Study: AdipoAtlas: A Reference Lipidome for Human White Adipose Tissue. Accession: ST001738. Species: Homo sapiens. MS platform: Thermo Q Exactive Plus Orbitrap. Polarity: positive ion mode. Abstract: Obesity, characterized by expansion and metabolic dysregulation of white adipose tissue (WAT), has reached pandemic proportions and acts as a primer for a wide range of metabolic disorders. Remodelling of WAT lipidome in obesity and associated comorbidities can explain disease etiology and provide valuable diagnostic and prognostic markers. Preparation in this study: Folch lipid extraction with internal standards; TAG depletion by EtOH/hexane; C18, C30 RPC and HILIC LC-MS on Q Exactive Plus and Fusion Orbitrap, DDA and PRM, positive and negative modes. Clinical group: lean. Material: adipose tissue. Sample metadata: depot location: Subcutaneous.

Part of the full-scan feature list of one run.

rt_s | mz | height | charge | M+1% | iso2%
2003 | 121.966 | 7.6e5 | - | - | -
2005 | 158.027 | 6.0e6 | - | - | -
2005 | 103.956 | 1.4e6 | - | - | -
2005 | 149.023 | 5.7e5 | - | - | -
2006 | 167.013 | 8.3e5 | - | - | -
2007 | 149.023 | 5.5e5 | - | - | -
2008 | 158.027 | 5.9e6 | - | - | -
2008 | 141.000 | 2.4e6 | - | - | -
2008 | 214.095 | 5.9e5 | - | - | -
2008 | 171.149 | 5.5e5 | - | - | -
2008 | 226.951 | 5.2e5 | - | - | -
2009 | 146.980 | 4.8e6 | - | - | -
2009 | 121.966 | 8.0e5 | - | - | -
2009 | 214.084 | 6.1e5 | - | - | -
2009 | 105.954 | 6.0e5 | - | - | -
2010 | 149.023 | 5.7e5 | - | - | -
2011 | 100.076 | 6.0e6 | - | - | -
2013 | 105.954 | 5.4e5 | - | - | -
2014 | 214.095 | 5.1e5 | 1 | 11 | -
2014 | 141.000 | 2.4e6 | - | - | -
2015 | 214.085 | 5.8e5 | - | - | -
2016 | 102.092 | 2.1e6 | - | - | -
2017 | 146.980 | 4.9e6 | - | - | -
2017 | 149.023 | 6.2e5 | - | - | -
2017 | 226.951 | 5.5e5 | - | - | -
2017 | 103.956 | 1.4e6 | - | - | -
2017 | 214.084 | 6.5e5 | - | - | -
2017 | 105.954 | 6.0e5 | - | - | -
2018 | 100.076 | 5.2e6 | - | - | -
2020 | 100.076 | 5.3e6 | - | - | -
2021 | 118.065 | 2.1e6 | - | - | -
2021 | 125.986 | 1.6e6 | - | - | -
2021 | 114.092 | 7.8e5 | - | - | -
2022 | 101.080 | 5.4e5 | - | - | -
2022 | 171.149 | 5.7e5 | - | - | -
2024 | 141.000 | 2.2e6 | - | - | -
2024 | 214.084 | 5.9e5 | - | - | -
2025 | 103.956 | 1.2e6 | - | - | -
2025 | 100.076 | 5.8e6 | - | - | -
2025 | 146.980 | 4.8e6 | - | - | -
2027 | 167.013 | 1.1e6 | - | - | -
2028 | 171.149 | 5.0e5 | - | - | -
2029 | 141.000 | 2.2e6 | - | - | -
2029 | 214.095 | 5.4e5 | 1 | 10 | -
2029 | 158.027 | 5.3e6 | - | - | -
2030 | 100.076 | 5.4e6 | - | - | -
2031 | 149.023 | 6.6e5 | - | - | -
2031 | 226.951 | 5.4e5 | - | - | -
2032 | 158.027 | 5.8e6 | - | - | -
2032 | 100.076 | 5.3e6 | - | - | -
2032 | 103.956 | 1.2e6 | - | - | -
2032 | 121.966 | 7.4e5 | 1 | 3 | 47
2033 | 105.954 | 5.6e5 | - | - | -
2034 | 100.076 | 5.1e6 | - | - | -
2034 | 214.085 | 5.7e5 | - | - | -
2035 | 100.076 | 5.4e6 | - | - | -
2035 | 167.013 | 8.8e5 | - | - | -
2036 | 100.076 | 5.3e6 | - | - | -
2036 | 121.966 | 6.6e5 | - | - | -
2037 | 158.027 | 5.6e6 | - | - | -
2037 | 214.095 | 5.1e5 | - | - | -
2038 | 103.956 | 1.2e6 | - | - | -
2039 | 149.023 | 5.7e5 | - | - | -
